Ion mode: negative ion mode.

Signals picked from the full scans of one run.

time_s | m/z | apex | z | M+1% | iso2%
337 | 681.380 | 1.3e1 | - | - | -
338 | 621.355 | 1.6e1 | - | - | -
338 | 183.017 | 1.5e1 | - | - | -
338 | 649.283 | 6.1e0 | - | - | -
338 | 523.356 | 5.1e1 | - | - | -
338 | 183.021 | 1.4e1 | - | - | -
339 | 678.140 | 1.8e1 | - | - | -
339 | 524.350 | 1.5e1 | - | - | -
339 | 955.375 | 7.1e0 | - | - | -
340 | 486.092 | 3.8e1 | - | - | -
340 | 577.309 | 1.5e1 | - | - | -
340 | 387.173 | 5.1e1 | - | - | -
340 | 162.985 | 1.7e1 | - | - | -
340 | 223.104 | 1.6e1 | - | - | -
340 | 619.338 | 1.5e1 | - | - | -
341 | 181.126 | 3.5e1 | - | - | -
341 | 206.979 | 2.3e1 | - | - | -
342 | 146.946 | 1.5e1 | - | - | -
342 | 133.017 | 1.0e1 | - | - | -
343 | 103.921 | 1.4e1 | - | - | -
343 | 985.332 | 9.2e0 | - | - | -
344 | 521.339 | 4.4e1 | - | - | -
344 | 137.015 | 3.4e1 | - | - | -
344 | 544.183 | 2.7e1 | - | - | -
344 | 112.988 | 1.8e1 | - | - | -
344 | 519.321 | 9.1e0 | - | - | -
345 | 178.991 | 7.6e0 | - | - | -
346 | 691.093 | 4.5e1 | - | - | -
346 | 367.108 | 4.3e1 | - | - | -
346 | 614.150 | 1.3e1 | - | - | -
346 | 656.126 | 1.3e1 | - | - | -
346 | 688.106 | 6.1e0 | - | - | -
347 | 763.326 | 5.2e1 | 1 | 47 | -
347 | 809.334 | 4.6e1 | - | - | -
347 | 861.240 | 2.8e1 | - | - | -
347 | 860.221 | 2.3e1 | - | - | -
347 | 745.308 | 4.4e1 | - | - | -
347 | 427.107 | 7.1e0 | - | - | -
348 | 779.317 | 4.5e1 | - | - | -
348 | 839.300 | 3.9e1 | 1 | 54 | -
348 | 206.976 | 2.1e1 | - | - | -
348 | 621.330 | 1.4e1 | - | - | -
348 | 779.301 | 3.5e1 | - | - | -
348 | 765.370 | 1.2e1 | - | - | -
348 | 824.333 | 9.3e0 | - | - | -
348 | 855.384 | 6.1e0 | - | - | -
349 | 746.305 | 1.4e1 | - | - | -
349 | 117.927 | 1.0e1 | - | - | -
350 | 146.941 | 2.0e1 | - | - | -
350 | 134.989 | 1.8e1 | - | - | -
350 | 190.932 | 1.2e1 | - | - | -
350 | 805.329 | 7.1e0 | - | - | -
351 | 554.115 | 1.9e1 | - | - | -
351 | 133.016 | 7.6e0 | - | - | -
351 | 509.233 | 5.1e0 | - | - | -
352 | 115.926 | 2.3e1 | - | - | -
352 | 678.145 | 1.2e1 | - | - | -
352 | 555.135 | 1.0e1 | - | - | -
353 | 134.992 | 1.3e1 | - | - | -
353 | 144.928 | 8.8e0 | - | - | -
353 | 562.328 | 8.1e0 | - | - | -
353 | 546.095 | 1.8e1 | - | - | -
353 | 162.987 | 1.4e1 | - | - | -
353 | 145.932 | 1.1e1 | - | - | -
353 | 708.119 | 6.1e0 | - | - | -
354 | 178.983 | 1.4e1 | - | - | -
355 | 100.935 | 1.3e1 | - | - | -
355 | 114.933 | 6.1e0 | - | - | -
355 | 112.988 | 9.1e0 | - | - | -
355 | 174.880 | 8.1e0 | - | - | -
356 | 118.994 | 1.1e1 | - | - | -
356 | 183.021 | 1.2e1 | - | - | -
358 | 520.335 | 2.7e1 | - | - | -
358 | 554.033 | 2.7e1 | - | - | -
358 | 572.240 | 1.2e1 | - | - | -
358 | 430.124 | 4.1e1 | - | - | -
358 | 218.876 | 1.1e1 | - | - | -
358 | 592.174 | 8.1e0 | - | - | -
358 | 588.185 | 7.1e0 | - | - | -
359 | 102.954 | 2.5e1 | - | - | -
359 | 821.302 | 1.0e1 | - | - | -
360 | 678.141 | 1.1e1 | - | - | -
360 | 530.042 | 2.4e1 | - | - | -
360 | 262.862 | 7.1e0 | - | - | -
361 | 578.039 | 4.9e1 | - | - | -
361 | 571.040 | 4.1e1 | - | - | -
361 | 979.188 | 2.4e1 | - | - | -
361 | 618.000 | 9.1e0 | - | - | -
361 | 429.161 | 7.2e0 | - | - | -
361 | 546.087 | 6.2e1 | - | - | -
361 | 476.767 | 6.0e1 | - | - | -
361 | 691.967 | 3.8e1 | - | - | -
361 | 572.042 | 3.1e1 | - | - | -
361 | 152.899 | 2.8e1 | - | - | -
361 | 449.075 | 2.6e1 | - | - | -
361 | 564.088 | 1.7e1 | - | - | -
361 | 183.014 | 1.5e1 | - | - | -
361 | 462.101 | 1.2e1 | - | - | -
361 | 1123.395 | 8.1e0 | - | - | -
361 | 1139.369 | 7.6e0 | - | - | -
362 | 975.227 | 6.1e1 | 1 | 54 | -
362 | 969.226 | 5.2e1 | - | - | -
362 | 341.106 | 5.1e1 | - | - | -
362 | 496.101 | 4.5e1 | - | - | -
362 | 474.092 | 4.0e1 | - | - | -
362 | 115.923 | 2.7e1 | - | - | -
362 | 549.040 | 2.6e1 | - | - | -
362 | 226.882 | 2.5e1 | - | - | -
362 | 179.887 | 1.2e1 | - | - | -
362 | 546.076 | 5.3e1 | - | - | -
362 | 487.134 | 3.7e1 | - | - | -
362 | 558.073 | 2.2e1 | - | - | -
362 | 372.122 | 1.2e1 | - | - | -
362 | 1168.398 | 6.1e0 | - | - | -
363 | 765.395 | 1.8e1 | - | - | -
363 | 475.112 | 1.5e1 | - | - | -
363 | 532.034 | 4.1e1 | - | - | -
363 | 993.192 | 3.1e1 | - | - | -
364 | 223.065 | 7.1e0 | - | - | -
364 | 521.336 | 4.2e1 | - | - | -
364 | 591.176 | 4.0e1 | - | - | -
364 | 647.270 | 1.4e1 | - | - | -
365 | 487.126 | 2.4e1 | - | - | -
365 | 430.130 | 5.0e1 | - | - | -
365 | 853.379 | 7.1e0 | - | - | -
367 | 619.329 | 2.6e1 | 1 | 50 | -
367 | 173.879 | 1.3e1 | - | - | -
368 | 661.261 | 4.2e1 | - | - | -
368 | 225.120 | 2.8e1 | - | - | -
368 | 591.185 | 2.1e1 | - | - | -
368 | 117.935 | 1.2e1 | - | - | -
369 | 103.922 | 1.8e1 | - | - | -
369 | 501.306 | 1.3e1 | - | - | -
369 | 523.358 | 1.2e1 | - | - | -
369 | 522.342 | 1.1e1 | - | - | -
369 | 596.124 | 5.1e0 | - | - | -
369 | 115.922 | 2.6e1 | - | - | -
369 | 663.265 | 1.5e1 | - | - | -
369 | 179.113 | 5.1e0 | - | - | -
370 | 520.336 | 2.7e1 | - | - | -
370 | 162.982 | 1.3e1 | - | - | -
370 | 172.864 | 6.1e0 | - | - | -
370 | 137.010 | 4.7e1 | - | - | -
370 | 941.399 | 9.1e0 | - | - | -
370 | 112.991 | 9.1e0 | - | - | -
370 | 101.940 | 9.1e0 | - | - | -
371 | 662.258 | 1.7e1 | - | - | -
371 | 563.343 | 1.5e1 | - | - | -
371 | 940.375 | 9.1e0 | - | - | -
372 | 853.335 | 1.4e1 | - | - | -
372 | 572.111 | 7.1e0 | - | - | -
372 | 551.190 | 3.9e1 | - | - | -
372 | 789.260 | 3.9e1 | - | - | -
372 | 607.376 | 1.8e1 | - | - | -
372 | 442.123 | 1.5e1 | - | - | -
372 | 389.133 | 1.0e1 | - | - | -
373 | 821.340 | 3.4e1 | - | - | -
373 | 134.992 | 1.5e1 | - | - | -
373 | 574.263 | 8.1e0 | - | - | -
373 | 854.328 | 7.1e0 | - | - | -
373 | 592.173 | 2.6e1 | - | - | -
373 | 790.285 | 1.3e1 | - | - | -
373 | 730.044 | 7.1e0 | - | - | -
373 | 597.219 | 5.1e0 | - | - | -
374 | 100.935 | 1.8e1 | - | - | -
374 | 563.353 | 1.3e1 | - | - | -
374 | 218.874 | 1.0e1 | - | - | -
374 | 621.359 | 8.8e0 | - | - | -
374 | 787.279 | 5.9e0 | - | - | -
375 | 523.355 | 2.7e1 | - | - | -
375 | 183.019 | 1.3e1 | - | - | -
375 | 101.947 | 7.1e0 | - | - | -
375 | 172.873 | 6.1e0 | - | - | -
375 | 117.934 | 1.9e1 | - | - | -
375 | 178.985 | 1.9e1 | - | - | -
376 | 206.976 | 1.8e1 | - | - | -
376 | 547.322 | 7.1e0 | - | - | -
376 | 102.952 | 3.3e1 | - | - | -
376 | 572.238 | 1.7e1 | - | - | -
376 | 134.990 | 1.5e1 | - | - | -
376 | 667.383 | 1.3e1 | - | - | -
376 | 834.346 | 6.1e0 | - | - | -
377 | 115.925 | 3.1e1 | - | - | -
377 | 577.323 | 1.5e1 | - | - | -
377 | 503.332 | 1.0e1 | - | - | -
377 | 645.320 | 6.4e0 | - | - | -
378 | 562.330 | 7.1e0 | - | - | -
379 | 137.013 | 4.3e1 | - | - | -
379 | 162.986 | 1.9e1 | - | - | -
379 | 662.144 | 5.1e0 | - | - | -
380 | 216.864 | 9.1e0 | - | - | -
380 | 217.867 | 8.1e0 | - | - | -
380 | 112.989 | 6.1e0 | - | - | -
381 | 610.061 | 1.4e1 | - | - | -
381 | 662.262 | 1.2e1 | - | - | -
381 | 712.070 | 1.2e1 | - | - | -
381 | 565.329 | 7.6e0 | - | - | -
382 | 162.991 | 1.6e1 | - | - | -
382 | 262.871 | 1.1e1 | - | - | -
382 | 178.979 | 7.5e0 | - | - | -
